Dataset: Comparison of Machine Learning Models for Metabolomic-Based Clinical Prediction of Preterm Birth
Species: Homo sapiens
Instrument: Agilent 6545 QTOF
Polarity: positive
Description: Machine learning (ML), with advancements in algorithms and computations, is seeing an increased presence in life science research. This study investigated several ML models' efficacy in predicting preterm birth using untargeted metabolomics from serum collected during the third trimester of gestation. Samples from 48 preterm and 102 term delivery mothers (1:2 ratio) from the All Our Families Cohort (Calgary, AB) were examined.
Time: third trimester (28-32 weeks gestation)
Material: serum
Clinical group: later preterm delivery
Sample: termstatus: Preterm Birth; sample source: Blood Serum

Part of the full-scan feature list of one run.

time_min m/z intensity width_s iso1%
14.78 205.969 3.3e2 5 -
14.80 252.973 5.6e2 18 -
14.82 281.247 4.5e2 8 -
14.82 123.080 4.0e2 5 -
14.83 93.956 4.3e2 16 -
14.90 619.489 4.2e2 11 -
14.93 653.427 4.4e2 12 -
14.95 423.251 4.2e2 23 -
14.98 395.219 3.4e2 17 -
15.05 294.938 3.4e2 15 -
15.05 441.296 4.9e2 1 -
15.07 284.910 7.2e2 2 -
15.15 430.912 3.5e2 8 -
15.18 925.014 2.9e2 3 -
15.26 430.912 3.1e2 8 -
15.51 925.014 3.2e2 14 -
15.52 430.910 3.1e2 2 -
15.68 143.033 3.2e2 4 -
15.80 430.911 2.8e2 2 -
15.89 143.033 3.0e2 4 -
15.90 925.014 3.2e2 19 -
15.90 430.912 3.0e2 4 -
15.99 430.912 3.1e2 11 -
16.25 430.912 3.2e2 7 -
16.38 294.938 2.7e2 2 -
16.40 430.912 2.8e2 4 -
16.43 925.014 3.2e2 32 -
16.57 294.938 3.1e2 5 -
16.62 430.913 2.9e2 5 -
16.64 143.033 3.1e2 6 -
16.72 294.938 2.7e2 10 -
16.73 430.912 3.0e2 4 -
16.84 925.014 3.3e2 13 -
16.92 143.033 3.0e2 1 -
17.00 430.912 2.9e2 8 -
17.04 143.033 3.1e2 6 -
17.22 143.033 2.7e2 4 -
17.37 143.033 3.3e2 7 -
17.40 430.912 3.1e2 4 -
17.47 430.911 3.3e2 3 -
17.48 294.938 3.1e2 2 -
17.58 294.938 2.8e2 3 -
17.61 925.014 2.9e2 5 -
17.72 925.015 3.2e2 9 -
17.86 294.938 2.9e2 2 -
17.90 143.033 2.9e2 5 -
18.06 430.911 2.8e2 4 -
18.33 925.014 3.5e2 27 -
18.38 294.938 2.7e2 3 -
18.45 430.913 2.9e2 5 -
18.55 430.912 3.3e2 8 -
18.56 143.033 3.1e2 4 -
18.68 925.014 2.8e2 3 -
18.81 143.033 2.8e2 3 -
18.88 143.033 3.2e2 4 -
